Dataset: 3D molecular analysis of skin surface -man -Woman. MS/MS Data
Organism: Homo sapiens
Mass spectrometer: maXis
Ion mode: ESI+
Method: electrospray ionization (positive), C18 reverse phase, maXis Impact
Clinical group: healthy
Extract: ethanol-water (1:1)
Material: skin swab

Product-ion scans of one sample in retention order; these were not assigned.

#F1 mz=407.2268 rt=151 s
- Dominant [50-100%]: 402.961; 240.911; 229.127; 210.117; 297.101; 390.223; 201.004; 368.129; 216.116; 130.029

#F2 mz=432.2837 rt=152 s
- Dominant [50-100%]: 415.254; 416.258
- Major [15-50%]: 133.086; 422.205; 177.108
- Minor [4-15%]: 215.999; 265.154; 371.237; 300.155; 315.674

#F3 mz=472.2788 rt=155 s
- Dominant [50-100%]: 455.250; 456.254
- Major [15-50%]: 472.274; 257.133; 124.049; 219.120; 341.219; 328.077; 392.136; 287.159

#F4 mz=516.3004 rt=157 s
- Dominant [50-100%]: 499.270; 516.304; 500.281
- Major [15-50%]: 381.766; 501.250; 512.599; 133.085; 422.074; 512.280; 195.119

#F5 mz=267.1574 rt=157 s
- Dominant [50-100%]: 267.158
- Major [15-50%]: 159.111; 265.142; 195.058; 233.150; 169.083; 264.914; 224.165; 141.990; 142.033

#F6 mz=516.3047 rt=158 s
- Dominant [50-100%]: 499.271
- Major [15-50%]: 516.297; 500.283
- Minor [4-15%]: 459.273; 132.116; 501.284; 206.103; 130.056; 514.508; 481.265

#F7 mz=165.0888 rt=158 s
- Dominant [50-100%]: 165.089
- Major [15-50%]: 125.102; 121.066; 101.022; 137.077; 75.047; 133.016; 138.100; 110.099; 125.985

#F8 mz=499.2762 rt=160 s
- Dominant [50-100%]: 137.058; 251.134; 252.138; 367.880; 133.083; 497.233; 122.042; 138.072; 497.532; 201.125

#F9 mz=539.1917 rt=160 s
- Dominant [50-100%]: 539.188; 537.237; 536.491; 537.174; 525.344; 528.062; 435.218; 534.456; 458.923; 480.488

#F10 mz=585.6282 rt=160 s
- Dominant [50-100%]: 253.095; 574.398; 584.121; 181.058; 172.111; 188.097; 327.090; 495.262; 425.138; 254.180

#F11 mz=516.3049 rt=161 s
- Dominant [50-100%]: 499.273
- Major [15-50%]: 516.299; 500.280
- Minor [4-15%]: 305.159; 305.075; 111.043; 469.234; 177.105; 221.154; 512.290

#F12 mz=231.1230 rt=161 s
- Dominant [50-100%]: 231.123
- Major [15-50%]: 167.101; 228.269; 196.969; 195.111; 229.081; 143.069; 170.125; 152.113; 229.154

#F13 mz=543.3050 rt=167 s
- Dominant [50-100%]: 543.300; 133.083; 181.048
- Major [15-50%]: 540.185; 421.159; 541.190; 155.073; 173.087; 191.109; 406.155

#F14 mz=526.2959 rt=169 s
- Dominant [50-100%]: 526.289
- Major [15-50%]: 219.102; 181.044; 313.094; 205.042
- Minor [4-15%]: 84.041; 212.147; 362.351; 227.128; 493.514

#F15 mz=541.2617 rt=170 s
- Dominant [50-100%]: 541.266
- Major [15-50%]: 517.890; 389.104; 509.222; 417.235; 449.086; 284.119; 267.157; 354.181; 240.143

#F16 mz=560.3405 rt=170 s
- Dominant [50-100%]: 181.049; 543.302; 557.122
- Major [15-50%]: 219.102; 396.923; 557.088; 140.057; 284.162; 321.278; 417.142

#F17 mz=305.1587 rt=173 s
- Dominant [50-100%]: 258.081; 164.074; 303.138
- Major [15-50%]: 144.080; 217.045; 227.158; 181.053; 271.065; 183.031; 244.925

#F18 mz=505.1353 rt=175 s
- Dominant [50-100%]: 505.131
- Major [15-50%]: 133.099; 191.143
- Minor [4-15%]: 209.152; 145.049; 214.087; 437.226; 452.191; 183.052; 351.075

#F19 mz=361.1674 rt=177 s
- Dominant [50-100%]: 361.164; 181.089; 250.089; 317.143; 331.149; 132.068; 106.042; 280.137
- Major [15-50%]: 153.064; 345.149

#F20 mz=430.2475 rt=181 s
- Dominant [50-100%]: 430.246
- Major [15-50%]: 216.123; 424.740; 326.104; 379.181; 286.179; 123.112; 155.073; 304.047; 397.141

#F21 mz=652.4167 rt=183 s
- Dominant [50-100%]: 652.413; 635.385
- Major [15-50%]: 393.186; 636.391; 177.111; 353.222
- Minor [4-15%]: 285.131; 265.162; 394.186; 139.032

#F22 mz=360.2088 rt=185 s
- Dominant [50-100%]: 360.205
- Major [15-50%]: 219.122; 263.149; 241.132; 133.086; 195.121; 197.112; 307.168; 349.197
- Minor [4-15%]: 310.095

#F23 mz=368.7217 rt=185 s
- Dominant [50-100%]: 360.207
- Major [15-50%]: 367.205; 347.174; 263.144; 361.213; 360.703
- Minor [4-15%]: 133.084; 230.114; 133.102; 252.128

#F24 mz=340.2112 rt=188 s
- Dominant [50-100%]: 221.139; 177.112; 199.123
- Major [15-50%]: 245.099; 296.176; 101.024; 102.063; 155.102; 188.111; 323.178

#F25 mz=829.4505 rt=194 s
- Dominant [50-100%]: 499.167; 642.333; 287.095; 767.451; 397.248; 400.157; 646.875; 491.249; 675.443; 744.986

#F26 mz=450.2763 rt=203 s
- Dominant [50-100%]: 221.135; 177.112; 199.120; 243.149; 133.087; 190.117; 435.205; 309.196
- Major [15-50%]: 333.223; 175.092

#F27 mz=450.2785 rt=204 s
- Dominant [50-100%]: 221.137; 450.274; 177.110; 199.120; 155.093; 428.258
- Major [15-50%]: 324.105; 417.214; 437.213; 444.920

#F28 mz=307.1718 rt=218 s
- Dominant [50-100%]: 231.131; 247.210; 173.110; 246.069; 185.142; 187.141; 130.995; 135.046; 172.093; 125.066

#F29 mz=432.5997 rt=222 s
- Dominant [50-100%]: 199.126; 124.078
- Major [15-50%]: 177.109; 133.088; 155.099; 309.184; 209.080; 265.106; 254.155; 203.109

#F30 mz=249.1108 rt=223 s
- Dominant [50-100%]: 249.109
- Minor [4-15%]: 187.081; 121.134; 219.114; 174.914; 132.091; 238.745; 169.117; 192.062; 213.089

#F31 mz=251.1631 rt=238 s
- Dominant [50-100%]: 251.160
- Major [15-50%]: 249.143
- Minor [4-15%]: 243.001; 204.990; 235.203; 224.958; 241.211; 152.985; 249.113; 242.099

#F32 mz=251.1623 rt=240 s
- Dominant [50-100%]: 251.160
- Major [15-50%]: 93.055; 249.146; 157.034; 232.137
- Minor [4-15%]: 197.134; 140.031; 215.146; 207.173; 121.897

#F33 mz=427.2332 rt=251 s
- Dominant [50-100%]: 427.231
- Major [15-50%]: 166.084; 221.113; 425.250; 313.207; 367.121
- Minor [4-15%]: 137.094; 395.284; 115.093; 183.131

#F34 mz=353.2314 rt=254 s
- Dominant [50-100%]: 353.227
- Major [15-50%]: 351.218; 351.299; 266.010; 125.093
- Minor [4-15%]: 351.140; 277.071; 103.049; 105.042; 194.131

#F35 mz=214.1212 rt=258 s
- Dominant [50-100%]: 214.118
- Major [15-50%]: 131.004; 168.073; 125.983; 196.992

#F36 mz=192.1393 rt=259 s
- Dominant [50-100%]: 192.137
- Major [15-50%]: 119.049
- Minor [4-15%]: 174.987; 103.083; 190.120; 177.789; 112.025; 110.976; 106.071; 120.049

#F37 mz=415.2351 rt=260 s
- Dominant [50-100%]: 415.232
- Major [15-50%]: 227.124; 217.975; 125.124
- Minor [4-15%]: 233.072; 326.187; 381.219; 380.212; 131.082; 189.095

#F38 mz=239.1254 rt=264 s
- Dominant [50-100%]: 239.123
- Major [15-50%]: 219.137; 105.034; 163.066; 169.977; 177.086; 181.124
- Minor [4-15%]: 177.033; 157.084; 176.999

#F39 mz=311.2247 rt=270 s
- Dominant [50-100%]: 275.191; 293.233; 291.201; 153.099; 295.238
- Major [15-50%]: 309.197; 295.163; 139.112; 182.098; 271.278

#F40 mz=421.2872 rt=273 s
- Dominant [50-100%]: 421.285; 419.239; 200.054; 419.279; 160.079; 334.288
- Major [15-50%]: 108.927; 409.108; 294.709; 282.009

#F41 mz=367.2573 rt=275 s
- Dominant [50-100%]: 367.255
- Major [15-50%]: 365.144; 184.110; 243.166; 140.916; 341.157; 309.131; 267.118; 347.193; 350.245

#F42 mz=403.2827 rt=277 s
- Dominant [50-100%]: 226.214; 403.283
- Major [15-50%]: 270.239; 227.220; 221.118
- Minor [4-15%]: 181.119; 274.190; 188.062; 356.124; 185.083

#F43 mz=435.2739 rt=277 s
- Dominant [50-100%]: 435.268
- Major [15-50%]: 375.250; 433.256; 292.135; 377.141; 207.064; 376.214; 236.016; 403.277; 365.080

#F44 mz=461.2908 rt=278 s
- Dominant [50-100%]: 270.237; 349.194; 271.255; 155.100; 443.253
- Major [15-50%]: 146.088; 297.221; 405.193; 211.072; 383.206

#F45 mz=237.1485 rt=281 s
- Dominant [50-100%]: 200.132; 237.152
- Major [15-50%]: 191.130; 130.997; 165.069; 163.071; 201.097; 161.045; 102.894; 174.961

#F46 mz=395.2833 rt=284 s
- Dominant [50-100%]: 395.278; 377.268
- Major [15-50%]: 131.000; 350.133; 393.292; 393.264; 209.113; 393.199; 349.653; 226.079

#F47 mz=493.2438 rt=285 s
- Dominant [50-100%]: 493.241
- Major [15-50%]: 119.094; 407.757; 484.147; 175.082; 236.010; 290.277; 417.122; 121.072; 144.073

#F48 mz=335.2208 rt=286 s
- Dominant [50-100%]: 335.219
- Major [15-50%]: 146.113; 273.025; 292.162; 185.118; 199.121; 231.141; 244.901; 297.143; 137.061

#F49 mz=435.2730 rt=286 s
- Dominant [50-100%]: 435.269; 433.262
- Major [15-50%]: 417.263; 148.917; 212.046; 305.169; 333.206; 403.161; 368.236; 178.913

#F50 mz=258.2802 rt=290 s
- Dominant [50-100%]: 258.277
- Minor [4-15%]: 107.100; 153.025; 109.062; 173.149; 101.083; 187.002; 199.019; 211.133

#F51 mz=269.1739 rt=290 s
- Dominant [50-100%]: 267.151; 269.171; 223.131
- Major [15-50%]: 206.132; 224.135; 198.128; 169.132; 187.116; 231.095; 154.964

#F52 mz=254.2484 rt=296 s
- Dominant [50-100%]: 202.117; 219.221; 131.006; 252.135; 228.958; 169.086; 133.101; 135.000; 243.200; 171.191

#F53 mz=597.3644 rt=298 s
- Dominant [50-100%]: 595.338; 581.352; 434.293; 588.251; 384.274; 595.465; 379.204; 227.131; 171.144; 293.177

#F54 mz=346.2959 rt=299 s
- Dominant [50-100%]: 227.197; 346.293
- Major [15-50%]: 241.252; 321.239; 228.200; 276.151; 218.099; 194.220; 253.214; 327.195

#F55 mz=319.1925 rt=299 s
- Dominant [50-100%]: 203.107; 188.133; 303.194; 274.171
- Major [15-50%]: 232.064; 158.101; 267.109; 301.170; 107.084; 182.122

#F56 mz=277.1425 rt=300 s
- Dominant [50-100%]: 277.140
- Major [15-50%]: 245.078
- Minor [4-15%]: 191.044; 275.065; 150.119; 220.022; 105.067; 183.171; 124.085; 235.045

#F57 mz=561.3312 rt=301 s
- Dominant [50-100%]: 373.224
- Major [15-50%]: 544.319; 525.311; 561.336; 401.219; 364.207; 217.908; 543.307; 253.781; 126.907

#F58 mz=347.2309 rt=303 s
- Dominant [50-100%]: 347.231
- Major [15-50%]: 288.236; 288.196; 185.070; 264.008; 257.249
- Minor [4-15%]: 247.020; 131.000; 185.118; 277.158

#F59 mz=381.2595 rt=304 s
- Dominant [50-100%]: 379.199; 336.151; 171.144; 223.165; 259.145; 378.681; 379.274; 363.307; 211.137; 265.044

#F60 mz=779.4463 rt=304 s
- Dominant [50-100%]: 779.441
- Major [15-50%]: 756.109; 734.065; 770.863; 226.115; 426.975; 247.063; 709.174; 775.494; 111.070
